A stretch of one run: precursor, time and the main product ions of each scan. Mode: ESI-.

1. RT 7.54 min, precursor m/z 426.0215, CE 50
54.179: 3 | 98.219: 3 | 119.401: 5 | 201.071: 24 | 202.079: 100 | 203.087: 73

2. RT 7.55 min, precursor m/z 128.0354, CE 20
52.983: 3 | 59.606: 3 | 67.287: 4 | 105.681: 3 | 128.035: 100

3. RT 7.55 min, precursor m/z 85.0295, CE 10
64.403: 13 | 85.030: 100

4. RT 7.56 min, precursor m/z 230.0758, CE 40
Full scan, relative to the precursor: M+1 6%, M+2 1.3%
61.988: 100 | 145.098: 3 | 201.071: 5 | 202.079: 15 | 203.086: 11

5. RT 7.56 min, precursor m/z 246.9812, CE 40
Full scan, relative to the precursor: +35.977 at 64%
59.014: 51 | 141.017: 21 | 201.071: 33 | 202.079: 100 | 203.051: 5 | 203.061: 5 | 203.087: 94

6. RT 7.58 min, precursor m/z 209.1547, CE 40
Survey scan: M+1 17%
120.022: 6 | 121.021: 3 | 121.029: 19 | 174.859: 3 | 181.934: 3 | 201.072: 45 | 202.079: 100 | 203.087: 79 | 209.155: 20

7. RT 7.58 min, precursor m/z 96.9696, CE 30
78.959: 100 | 86.992: 4 | 96.970: 69

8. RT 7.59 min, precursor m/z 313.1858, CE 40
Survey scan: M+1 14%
145.098: 100 | 201.072: 25 | 202.079: 61 | 203.087: 52 | 313.186: 9

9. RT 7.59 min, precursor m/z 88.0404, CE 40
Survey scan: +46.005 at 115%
53.707: 3 | 63.150: 3 | 79.819: 2 | 88.040: 100

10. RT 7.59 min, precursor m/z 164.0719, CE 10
147.046: 27 | 164.071: 100

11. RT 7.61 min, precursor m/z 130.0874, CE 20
58.016: 2 | 130.087: 100

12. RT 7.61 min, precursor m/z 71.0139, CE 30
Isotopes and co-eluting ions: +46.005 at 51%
63.533: 24 | 71.014: 100

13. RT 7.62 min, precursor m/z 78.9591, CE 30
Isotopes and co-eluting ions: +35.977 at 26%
52.082: 4 | 59.974: 4 | 69.088: 4 | 78.959: 100

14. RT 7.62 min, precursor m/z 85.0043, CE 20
75.764: 100

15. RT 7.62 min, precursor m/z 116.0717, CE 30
99.926: 9 | 116.072: 100

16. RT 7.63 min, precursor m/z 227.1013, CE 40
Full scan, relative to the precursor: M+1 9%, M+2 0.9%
145.098: 100 | 201.071: 6 | 202.079: 20 | 203.087: 16

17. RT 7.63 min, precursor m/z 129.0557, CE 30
83.888: 72 | 129.056: 100

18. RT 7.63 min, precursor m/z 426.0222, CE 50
78.959: 6 | 90.127: 4 | 201.071: 32 | 202.079: 100 | 203.087: 95 | 373.938: 4

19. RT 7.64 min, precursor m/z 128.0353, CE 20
50.902: 3 | 95.977: 3 | 128.035: 100

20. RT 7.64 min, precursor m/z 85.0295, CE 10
57.993: 17 | 85.030: 100

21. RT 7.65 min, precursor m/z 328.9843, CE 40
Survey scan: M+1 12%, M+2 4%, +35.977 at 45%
55.085: 4 | 55.942: 4 | 59.014: 54 | 127.070: 4 | 141.017: 27 | 162.984: 6 | 201.071: 40 | 202.079: 100 | 203.086: 84 | 246.981: 31

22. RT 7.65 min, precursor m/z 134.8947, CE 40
65.015: 2 | 66.010: 26 | 93.021: 11 | 99.926: 5 | 107.051: 2 | 108.032: 15 | 108.040: 3 | 134.895: 100

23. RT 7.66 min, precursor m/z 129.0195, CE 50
62.044: 94 | 81.873: 100

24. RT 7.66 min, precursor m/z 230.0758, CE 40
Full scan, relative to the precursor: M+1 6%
61.988: 100 | 201.071: 6 | 202.079: 22 | 203.087: 15

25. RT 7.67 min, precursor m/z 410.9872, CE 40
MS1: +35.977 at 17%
59.014: 46 | 78.012: 3 | 141.017: 22 | 149.189: 4 | 201.073: 27 | 202.079: 100 | 203.087: 73 | 246.981: 44 | 328.985: 10 | 384.785: 4

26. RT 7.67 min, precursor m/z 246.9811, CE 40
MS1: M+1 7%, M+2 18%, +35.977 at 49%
59.014: 61 | 135.109: 4 | 141.017: 26 | 162.973: 3 | 201.071: 25 | 202.079: 100 | 203.087: 72

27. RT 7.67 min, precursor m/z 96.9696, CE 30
78.959: 100 | 96.970: 67

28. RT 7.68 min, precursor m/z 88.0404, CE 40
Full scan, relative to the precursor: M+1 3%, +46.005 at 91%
50.754: 3 | 69.778: 3 | 88.040: 100

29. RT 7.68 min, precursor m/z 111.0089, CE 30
67.019: 36 | 111.009: 100

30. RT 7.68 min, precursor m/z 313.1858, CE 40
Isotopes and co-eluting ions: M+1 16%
145.098: 54 | 201.071: 38 | 202.079: 100 | 203.087: 87 | 276.879: 5 | 309.204: 4 | 313.185: 6

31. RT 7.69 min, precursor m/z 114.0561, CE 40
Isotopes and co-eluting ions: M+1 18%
114.056: 100

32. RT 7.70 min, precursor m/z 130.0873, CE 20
61.989: 2 | 130.087: 100

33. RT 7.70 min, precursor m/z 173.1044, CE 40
76.970: 6 | 131.083: 27 | 154.947: 100

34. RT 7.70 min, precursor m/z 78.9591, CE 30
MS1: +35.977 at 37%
51.080: 4 | 54.986: 3 | 55.697: 3 | 65.396: 4 | 78.959: 100

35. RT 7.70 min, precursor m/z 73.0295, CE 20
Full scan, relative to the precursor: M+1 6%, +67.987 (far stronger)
50.197: 100

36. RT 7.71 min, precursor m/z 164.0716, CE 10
62.995: 17 | 164.072: 100

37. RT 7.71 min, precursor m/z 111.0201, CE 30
68.026: 13 | 111.020: 100

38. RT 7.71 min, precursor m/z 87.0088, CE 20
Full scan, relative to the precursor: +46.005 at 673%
87.009: 26 | 87.045: 100

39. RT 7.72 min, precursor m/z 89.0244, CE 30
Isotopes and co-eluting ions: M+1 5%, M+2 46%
60.993: 3 | 89.024: 100

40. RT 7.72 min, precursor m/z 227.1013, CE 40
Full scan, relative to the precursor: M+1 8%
145.098: 100 | 201.071: 12 | 202.079: 35 | 203.087: 29

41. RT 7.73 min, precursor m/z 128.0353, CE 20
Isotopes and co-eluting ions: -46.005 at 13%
77.947: 3 | 122.094: 4 | 128.035: 100

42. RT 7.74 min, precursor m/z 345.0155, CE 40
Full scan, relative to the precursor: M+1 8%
59.014: 70 | 62.894: 5 | 141.017: 42 | 201.072: 29 | 202.079: 100 | 203.087: 85 | 246.981: 5 | 314.706: 4 | 318.921: 5 | 329.374: 4

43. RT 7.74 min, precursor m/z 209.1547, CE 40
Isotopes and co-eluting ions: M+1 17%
77.053: 4 | 121.029: 32 | 201.071: 29 | 202.079: 100 | 203.087: 74 | 209.155: 22

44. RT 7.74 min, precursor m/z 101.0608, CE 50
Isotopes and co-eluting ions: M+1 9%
53.434: 9 | 101.061: 100

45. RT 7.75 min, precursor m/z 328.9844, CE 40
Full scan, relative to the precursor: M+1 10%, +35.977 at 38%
59.014: 78 | 109.138: 4 | 141.018: 34 | 144.025: 4 | 197.977: 4 | 201.072: 33 | 202.079: 100 | 203.087: 83 | 246.981: 46

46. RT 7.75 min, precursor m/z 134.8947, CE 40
65.015: 2 | 66.010: 29 | 77.987: 2 | 92.025: 3 | 93.021: 15 | 99.926: 4 | 108.032: 13 | 108.040: 2 | 134.895: 100

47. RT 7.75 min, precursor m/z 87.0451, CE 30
51.661: 25 | 59.579: 30 | 87.045: 100

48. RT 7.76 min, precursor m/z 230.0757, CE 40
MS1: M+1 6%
61.988: 100 | 201.071: 9 | 202.079: 37 | 203.087: 27

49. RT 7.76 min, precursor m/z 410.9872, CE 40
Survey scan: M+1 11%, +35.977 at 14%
59.014: 60 | 110.030: 4 | 141.017: 45 | 201.072: 22 | 202.079: 100 | 203.087: 84 | 246.982: 61 | 287.255: 4 | 328.985: 14 | 386.147: 4

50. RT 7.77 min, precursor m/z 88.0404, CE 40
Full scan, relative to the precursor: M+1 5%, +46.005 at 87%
52.790: 3 | 67.704: 3 | 73.047: 3 | 88.040: 100

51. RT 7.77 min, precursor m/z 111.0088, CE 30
68.025: 69 | 111.010: 100

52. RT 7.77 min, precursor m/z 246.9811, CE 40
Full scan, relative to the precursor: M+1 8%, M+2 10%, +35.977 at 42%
50.973: 4 | 59.014: 100 | 141.017: 47 | 201.071: 36 | 202.079: 99 | 203.087: 73 | 246.982: 5

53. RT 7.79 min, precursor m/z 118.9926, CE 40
61.989: 8 | 66.010: 53 | 76.970: 100 | 92.013: 19 | 92.025: 8 | 93.020: 10 | 94.981: 19 | 101.006: 10 | 101.924: 8 | 118.993: 14

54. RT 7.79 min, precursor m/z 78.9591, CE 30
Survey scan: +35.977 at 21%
52.685: 4 | 78.959: 100

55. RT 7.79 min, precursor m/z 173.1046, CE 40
76.970: 6 | 131.083: 23 | 154.948: 100

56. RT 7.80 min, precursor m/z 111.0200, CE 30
104.863: 12 | 111.020: 100

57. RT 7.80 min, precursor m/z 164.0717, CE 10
147.045: 42 | 164.071: 100

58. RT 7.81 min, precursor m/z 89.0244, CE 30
70.154: 3 | 73.093: 3 | 89.024: 100

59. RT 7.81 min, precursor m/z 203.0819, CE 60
59.014: 100 | 61.989: 17 | 145.098: 18 | 201.071: 32

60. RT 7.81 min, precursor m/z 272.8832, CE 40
116.929: 72 | 201.072: 33 | 202.079: 100 | 203.087: 81 | 222.991: 5 | 223.989: 5 | 272.884: 20

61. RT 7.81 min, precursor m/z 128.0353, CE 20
50.942: 3 | 128.035: 100

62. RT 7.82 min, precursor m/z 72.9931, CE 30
54.863: 9 | 72.993: 100

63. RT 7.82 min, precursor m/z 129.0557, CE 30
83.019: 37 | 129.056: 100

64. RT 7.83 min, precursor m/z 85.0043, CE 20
53.642: 100

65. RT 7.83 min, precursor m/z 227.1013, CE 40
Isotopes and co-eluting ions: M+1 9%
145.098: 100 | 201.072: 13 | 202.079: 51 | 203.087: 38

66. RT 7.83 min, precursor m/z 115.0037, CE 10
71.014: 100 | 115.004: 66

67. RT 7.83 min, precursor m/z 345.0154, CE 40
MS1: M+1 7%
59.014: 76 | 59.935: 4 | 141.017: 50 | 201.072: 31 | 202.079: 100 | 203.087: 87 | 246.982: 11

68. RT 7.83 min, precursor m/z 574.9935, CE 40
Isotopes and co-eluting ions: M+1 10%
59.014: 16 | 141.017: 20 | 201.072: 33 | 201.092: 5 | 202.079: 100 | 203.087: 84 | 246.982: 26 | 328.985: 21 | 410.984: 6 | 562.703: 4

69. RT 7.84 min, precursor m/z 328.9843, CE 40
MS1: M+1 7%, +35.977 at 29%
59.014: 96 | 113.965: 5 | 141.017: 47 | 162.983: 7 | 182.988: 5 | 201.072: 35 | 202.079: 100 | 203.087: 87 | 246.981: 45 | 262.976: 5

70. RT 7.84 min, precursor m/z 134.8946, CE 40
66.010: 25 | 92.026: 3 | 93.021: 12 | 99.926: 4 | 108.032: 14 | 134.895: 100

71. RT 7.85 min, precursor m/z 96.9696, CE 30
50.988: 5 | 78.959: 100 | 96.970: 67

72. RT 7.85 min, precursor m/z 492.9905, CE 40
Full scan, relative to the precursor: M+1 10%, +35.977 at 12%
59.014: 19 | 141.017: 16 | 201.072: 25 | 202.079: 100 | 203.087: 79 | 246.982: 26 | 328.984: 17 | 410.977: 5

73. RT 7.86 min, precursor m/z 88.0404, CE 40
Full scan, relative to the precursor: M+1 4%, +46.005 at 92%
57.204: 3 | 71.291: 3 | 88.040: 100

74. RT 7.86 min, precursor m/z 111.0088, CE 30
68.026: 64 | 101.084: 63 | 111.010: 100

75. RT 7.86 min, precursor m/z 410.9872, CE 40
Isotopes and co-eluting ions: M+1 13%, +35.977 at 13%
59.014: 49 | 141.017: 36 | 201.071: 34 | 202.079: 100 | 203.061: 5 | 203.087: 72 | 246.981: 56 | 328.986: 12 | 341.270: 3

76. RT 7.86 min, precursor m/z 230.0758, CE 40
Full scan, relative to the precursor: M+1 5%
61.988: 100 | 145.099: 3 | 201.071: 23 | 202.079: 74 | 203.087: 50

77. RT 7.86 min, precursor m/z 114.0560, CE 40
64.723: 3 | 114.056: 100

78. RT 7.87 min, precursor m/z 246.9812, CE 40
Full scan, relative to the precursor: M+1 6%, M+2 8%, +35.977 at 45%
59.014: 72 | 134.071: 3 | 141.017: 28 | 201.072: 35 | 202.079: 100 | 203.087: 90

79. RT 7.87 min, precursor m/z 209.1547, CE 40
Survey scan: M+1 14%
120.022: 5 | 121.029: 16 | 201.071: 25 | 202.079: 100 | 203.087: 88 | 209.155: 25

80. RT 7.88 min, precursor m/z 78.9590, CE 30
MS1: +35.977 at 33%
58.275: 4 | 59.054: 4 | 78.959: 100

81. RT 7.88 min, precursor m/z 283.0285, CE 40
59.014: 28 | 78.959: 22 | 157.036: 3 | 177.211: 3 | 200.954: 21 | 201.026: 15 | 201.071: 30 | 202.079: 100 | 203.087: 68

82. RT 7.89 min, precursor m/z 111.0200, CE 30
54.946: 10 | 68.026: 17 | 106.000: 10 | 111.020: 100

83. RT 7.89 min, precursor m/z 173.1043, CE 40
76.970: 3 | 131.082: 14 | 154.947: 100

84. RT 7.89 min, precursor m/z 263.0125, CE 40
59.014: 44 | 141.016: 15 | 201.071: 36 | 202.079: 100 | 203.087: 75

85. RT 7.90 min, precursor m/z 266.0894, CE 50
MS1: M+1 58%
61.989: 8 | 134.047: 7 | 186.099: 3 | 201.072: 29 | 202.079: 100 | 203.087: 78

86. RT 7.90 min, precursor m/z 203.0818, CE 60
59.014: 100 | 61.989: 14 | 81.926: 6 | 201.071: 51

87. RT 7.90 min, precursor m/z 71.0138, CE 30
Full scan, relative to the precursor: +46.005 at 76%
71.014: 100

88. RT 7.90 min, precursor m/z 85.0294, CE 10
84.991: 100 | 85.004: 67 | 85.030: 8

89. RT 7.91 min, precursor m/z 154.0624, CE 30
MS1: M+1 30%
112.052: 48 | 154.063: 100

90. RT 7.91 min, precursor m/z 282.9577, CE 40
59.014: 48 | 66.898: 5 | 78.959: 41 | 117.980: 5 | 200.955: 22 | 201.026: 27 | 201.071: 36 | 202.079: 100 | 203.087: 86 | 255.997: 5

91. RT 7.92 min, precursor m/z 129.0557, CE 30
71.069: 100

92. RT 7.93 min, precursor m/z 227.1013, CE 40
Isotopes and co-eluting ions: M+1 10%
59.014: 4 | 145.098: 100 | 201.071: 17 | 202.079: 50 | 203.087: 49

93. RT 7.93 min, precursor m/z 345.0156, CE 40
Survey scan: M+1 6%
59.014: 82 | 141.017: 67 | 148.919: 5 | 201.072: 30 | 202.079: 100 | 203.087: 67 | 245.781: 5 | 246.981: 11

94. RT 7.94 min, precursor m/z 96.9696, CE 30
78.959: 100 | 96.970: 61

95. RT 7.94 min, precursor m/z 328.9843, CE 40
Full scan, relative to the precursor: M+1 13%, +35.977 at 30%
59.014: 100 | 98.101: 4 | 100.870: 5 | 141.017: 55 | 201.072: 24 | 202.079: 94 | 203.087: 78 | 244.191: 5 | 246.981: 56

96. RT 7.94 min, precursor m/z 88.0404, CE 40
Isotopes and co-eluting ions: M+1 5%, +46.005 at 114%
51.107: 3 | 61.166: 3 | 88.040: 100

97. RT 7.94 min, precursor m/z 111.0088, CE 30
68.025: 66 | 111.010: 100

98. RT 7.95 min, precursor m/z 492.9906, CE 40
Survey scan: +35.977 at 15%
59.014: 29 | 118.920: 4 | 134.177: 4 | 141.017: 25 | 201.071: 25 | 202.079: 100 | 203.087: 83 | 246.982: 22 | 328.986: 22 | 360.689: 4

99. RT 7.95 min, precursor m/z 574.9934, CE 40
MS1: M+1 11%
59.014: 19 | 141.017: 16 | 201.071: 29 | 202.079: 100 | 202.103: 5 | 203.087: 73 | 246.981: 24 | 328.985: 19 | 346.973: 4 | 356.142: 4

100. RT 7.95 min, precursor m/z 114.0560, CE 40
65.457: 3 | 114.056: 100

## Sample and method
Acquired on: Thermo Orbitrap Exploris 120
Sample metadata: run type: pooled QC; material: Tumor cells; chromatography: HILIC; Atlantis Premier BEH Z-HILIC Column (2.1 × 100 mm, 1.7 μm)
Project: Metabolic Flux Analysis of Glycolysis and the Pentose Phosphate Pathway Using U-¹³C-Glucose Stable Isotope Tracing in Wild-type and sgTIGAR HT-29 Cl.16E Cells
